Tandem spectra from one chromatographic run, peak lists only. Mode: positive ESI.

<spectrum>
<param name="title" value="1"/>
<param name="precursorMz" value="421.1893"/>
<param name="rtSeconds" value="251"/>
<mzs>84.0785 100.0889 101.0258 105.0736 128.0596 151.0856 166.0122 173.0232 173.0485 175.1134 189.0231 190.0242 191.0655 192.0807 193.0158 198.1337 198.9908 201.0375 202.1043 205.8633 206.9886 207.0329 208.0394 214.9631 215.9435 225.0438 226.0487 246.1524 305.1088 306.1033 309.0877 321.1128 323.1186 324.1764 330.9220 348.1769</mzs>
<intensities>0.054 0.064 0.056 0.060 0.064 0.055 0.067 0.060 0.060 0.053 0.662 0.110 0.088 0.061 0.049 0.060 0.060 0.050 0.094 0.055 0.048 1.000 0.109 0.049 0.052 0.562 0.137 0.048 0.073 0.068 0.050 0.052 0.079 0.048 0.051 0.052</intensities>
</spectrum>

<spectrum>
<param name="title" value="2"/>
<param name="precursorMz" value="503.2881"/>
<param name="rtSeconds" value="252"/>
<mzs>87.1000 110.0773 130.0650 155.0378 158.9782 173.0489 173.1278 184.1754 187.0259 189.0239 191.0574 191.1094 193.0959 195.0447 197.0495 199.1311 202.9643 209.0707 210.0744 227.0817 235.1137 238.9361 243.1643 250.0034 253.1280 254.0587 272.1317 289.1316 296.2065 307.1411 316.9692 337.1418 352.2168 354.1033 403.0316 439.0027</mzs>
<intensities>0.150 0.153 0.155 0.389 0.150 0.672 0.150 0.183 0.148 0.176 0.809 0.150 0.153 0.216 0.173 0.173 0.150 0.893 0.216 0.158 0.155 0.186 0.160 0.142 0.148 0.186 0.150 0.481 0.211 1.000 0.148 0.163 0.148 0.168 0.150 0.140</intensities>
</spectrum>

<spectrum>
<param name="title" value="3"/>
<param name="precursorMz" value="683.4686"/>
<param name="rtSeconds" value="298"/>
<mzs>102.0916 116.0695 123.1209 164.9280 186.0892 197.0719 253.1471 256.1129 259.1152 278.7431 285.1248 303.1682 336.2483 343.0293 352.2505 353.2303 353.3054 354.2322 354.2793 355.2378 359.1074 392.1753 419.1407 421.9861 453.0878 462.9533 486.2853 491.0576 500.8499 516.3428 531.1733 557.1439 564.1901 643.0019 651.3003 666.4136</mzs>
<intensities>0.067 0.074 0.090 0.078 0.080 0.074 0.083 0.067 0.074 0.088 0.073 0.070 0.088 0.092 0.084 1.000 0.097 0.269 0.071 0.080 0.075 0.077 0.083 0.097 0.074 0.067 0.078 0.068 0.067 0.084 0.078 0.078 0.085 0.071 0.075 0.078</intensities>
</spectrum>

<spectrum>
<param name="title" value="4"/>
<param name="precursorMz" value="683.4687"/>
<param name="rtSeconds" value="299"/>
<mzs>87.0424 103.0740 127.0828 133.0150 159.0959 185.1655 185.8288 216.1245 221.1064 224.1168 245.0961 281.0609 326.9596 329.1450 333.2112 348.1990 349.1455 353.2316 354.2338 357.0382 375.1489 375.2067 387.0388 404.1576 409.9891 451.1979 474.1143 475.2923 511.1922 516.9207 517.1556 523.2583 530.2157 608.9116 612.3304 624.1979</mzs>
<intensities>0.157 0.143 0.127 0.127 0.132 0.136 0.152 0.152 0.120 0.134 0.118 0.148 0.109 0.113 0.169 0.122 0.120 1.000 0.233 0.111 0.118 0.111 0.111 0.127 0.111 0.127 0.122 0.111 0.127 0.139 0.155 0.152 0.111 0.122 0.148 0.113</intensities>
</spectrum>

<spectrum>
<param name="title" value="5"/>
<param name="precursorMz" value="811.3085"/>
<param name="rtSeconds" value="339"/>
<mzs>86.0956 110.0733 120.0807 184.0742 185.9512 218.9867 236.2341 244.1329 249.9505 290.0030 316.1846 328.9258 354.1713 362.4418 366.3085 392.9793 394.9955 409.1675 416.0499 425.1379 425.8914 426.1406 427.1381 427.2668 427.4763 428.1425 428.7679 429.0171 474.2409 566.5211 569.0458 571.9040 575.5036 577.1309 640.1680 674.0877</mzs>
<intensities>0.018 0.015 0.026 0.019 0.015 0.018 0.021 0.018 0.018 0.021 0.021 0.018 0.019 0.021 0.018 0.017 0.015 0.027 0.016 1.000 0.016 0.271 0.170 0.017 0.019 0.017 0.015 0.018 0.020 0.023 0.017 0.016 0.016 0.017 0.016 0.017</intensities>
</spectrum>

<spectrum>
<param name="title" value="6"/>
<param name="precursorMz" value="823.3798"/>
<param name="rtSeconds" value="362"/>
<mzs>111.0451 123.0790 135.0057 150.9806 162.0471 192.0036 260.1594 267.0304 366.1481 390.7711 391.3293 393.2349 400.2033 401.1702 409.1667 437.1926 438.2046 439.2152 471.8881 482.9157 500.0849 518.0153 521.1282 541.3002 548.9908 577.2781 581.1005 601.2351 609.9082 610.9445 618.1194 711.4406 711.9763 720.9205 724.0355 804.1339</mzs>
<intensities>0.129 0.110 0.119 0.114 0.110 0.121 0.108 0.099 0.138 0.131 0.125 0.121 0.108 0.099 0.151 1.000 0.200 0.149 0.103 0.106 0.134 0.110 0.099 0.151 0.110 0.106 0.112 0.106 0.127 0.153 0.125 0.131 0.097 0.099 0.097 0.138</intensities>
</spectrum>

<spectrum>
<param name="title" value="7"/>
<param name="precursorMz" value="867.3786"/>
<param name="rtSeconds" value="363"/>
<mzs>140.0691 162.0559 189.0213 195.0345 212.1570 223.8939 235.0925 256.9790 265.8980 277.1490 348.9751 359.3033 384.1428 417.2220 422.2921 437.1927 439.2070 451.1562 451.3040 453.1673 453.7345 454.1705 454.2278 455.1712 485.1025 528.9811 556.9000 562.6473 590.1637 599.0001 625.1177 634.1810 670.8805 718.3663 726.7823 737.1837</mzs>
<intensities>0.053 0.038 0.039 0.038 0.044 0.036 0.050 0.038 0.049 0.043 0.038 0.040 0.040 0.040 0.038 0.261 0.035 0.036 0.038 1.000 0.038 0.411 0.061 0.092 0.039 0.042 0.036 0.043 0.034 0.035 0.034 0.038 0.039 0.036 0.036 0.040</intensities>
</spectrum>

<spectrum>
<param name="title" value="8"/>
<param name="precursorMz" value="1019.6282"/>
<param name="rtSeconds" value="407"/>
<mzs>104.1085 184.0728 204.8605 215.1438 311.2477 313.2605 320.2051 354.8968 384.0764 457.8688 478.3178 478.3701 479.3315 485.2555 492.2474 495.3971 496.3391 496.4247 497.3433 498.3427 499.3516 499.3915 500.0892 518.3278 519.3302 544.3568 546.2972 568.2825 602.3029 624.9235 653.1479 726.5836 811.2350 924.0978 961.1236 1004.4445</mzs>
<intensities>0.100 0.090 0.047 0.051 0.036 0.054 0.033 0.038 0.035 0.044 0.056 0.039 0.034 0.042 0.033 0.035 1.000 0.046 0.435 0.048 0.037 0.035 0.035 0.086 0.034 0.043 0.036 0.073 0.038 0.053 0.042 0.037 0.040 0.044 0.047 0.045</intensities>
</spectrum>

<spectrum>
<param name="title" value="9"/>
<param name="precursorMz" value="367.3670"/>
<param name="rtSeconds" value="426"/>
<mzs>68.9962 82.0585 86.0967 116.1060 118.0721 119.0873 132.0450 157.1067 159.0562 161.0732 162.0374 162.9506 165.0201 174.0552 190.0324 191.0438 193.1598 202.0330 204.0451 207.0341 208.0398 210.1871 216.9441 220.1826 227.1720 255.0518 258.1597 264.2703 276.2664 297.2171 325.1763 341.1656 350.3336 351.2183 351.3487 367.3669</mzs>
<intensities>0.076 0.153 0.223 0.141 0.089 0.127 0.284 0.115 0.091 0.081 0.229 0.072 0.103 0.097 0.473 0.111 0.101 0.087 0.072 1.000 0.129 0.111 0.081 0.089 0.111 0.111 0.115 0.066 0.107 0.111 0.081 0.103 0.111 0.115 0.070 0.141</intensities>
</spectrum>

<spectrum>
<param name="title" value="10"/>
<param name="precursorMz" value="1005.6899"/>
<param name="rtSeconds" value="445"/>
<mzs>104.1060 168.0732 170.1698 226.9626 246.1158 286.1402 324.3278 356.7090 434.0161 473.8087 487.3745 488.2613 504.3142 506.4098 514.1152 524.2839 524.3713 525.3764 526.2873 527.3881 546.3522 547.3547 548.3685 565.3350 600.2186 602.1536 652.2461 653.4752 686.3604 724.1874 728.8489 766.1571 792.0790 793.5455 801.3596 850.4559</mzs>
<intensities>0.094 0.059 0.053 0.045 0.052 0.042 0.063 0.042 0.057 0.061 0.048 0.042 0.040 0.042 0.040 0.052 1.000 0.281 0.084 0.060 0.235 0.083 0.047 0.041 0.043 0.049 0.040 0.044 0.052 0.043 0.045 0.057 0.044 0.042 0.044 0.057</intensities>
</spectrum>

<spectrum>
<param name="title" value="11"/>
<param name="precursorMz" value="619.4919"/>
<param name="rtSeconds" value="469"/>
<mzs>86.0956 129.1418 141.0685 167.0899 184.0746 184.1016 184.2311 184.9820 186.1057 280.1590 299.0121 300.2578 301.2713 311.9956 320.8889 321.1952 321.2416 322.2453 328.2086 333.0848 335.0613 343.2256 360.3330 379.3504 380.0903 402.0112 442.2330 446.1460 475.2932 480.3685 480.4383 484.2758 501.2909 558.0316 616.4903 617.4926</mzs>
<intensities>0.088 0.131 0.125 0.097 0.948 0.116 0.114 0.093 0.119 0.099 0.093 0.142 0.127 0.151 0.108 0.116 1.000 0.289 0.086 0.136 0.093 0.121 0.088 0.093 0.103 0.121 0.134 0.110 0.086 0.121 0.086 0.142 0.131 0.099 0.099 0.119</intensities>
</spectrum>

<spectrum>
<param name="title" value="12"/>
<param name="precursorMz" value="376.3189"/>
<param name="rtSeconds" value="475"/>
<mzs>91.0549 100.9221 106.0624 121.1024 145.0224 149.1060 182.0866 195.0903 207.1378 211.1567 213.1110 214.0988 229.1057 240.2783 242.2327 250.1172 255.2297 265.1756 293.2007 307.2145 319.1857 320.3267 328.1729 360.8769 360.9864 363.1689 367.3023 374.1880 376.3208</mzs>
<intensities>0.686 0.494 0.494 0.596 0.427 0.472 1.000 0.730 0.618 0.438 0.449 0.449 0.540 0.528 0.494 0.517 0.438 0.348 0.494 0.629 0.337 0.506 0.337 0.303 0.292 0.259 0.686 0.573 0.730</intensities>
</spectrum>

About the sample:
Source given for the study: Homo sapiens
Instrument: maXis
Study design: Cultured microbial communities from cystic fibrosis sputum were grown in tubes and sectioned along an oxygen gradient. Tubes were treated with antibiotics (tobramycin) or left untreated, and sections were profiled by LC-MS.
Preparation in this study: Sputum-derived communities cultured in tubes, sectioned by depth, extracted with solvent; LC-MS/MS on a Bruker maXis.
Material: sputum culture section
Project: 3D WinCF Tubes
Tags: cystic fibrosis
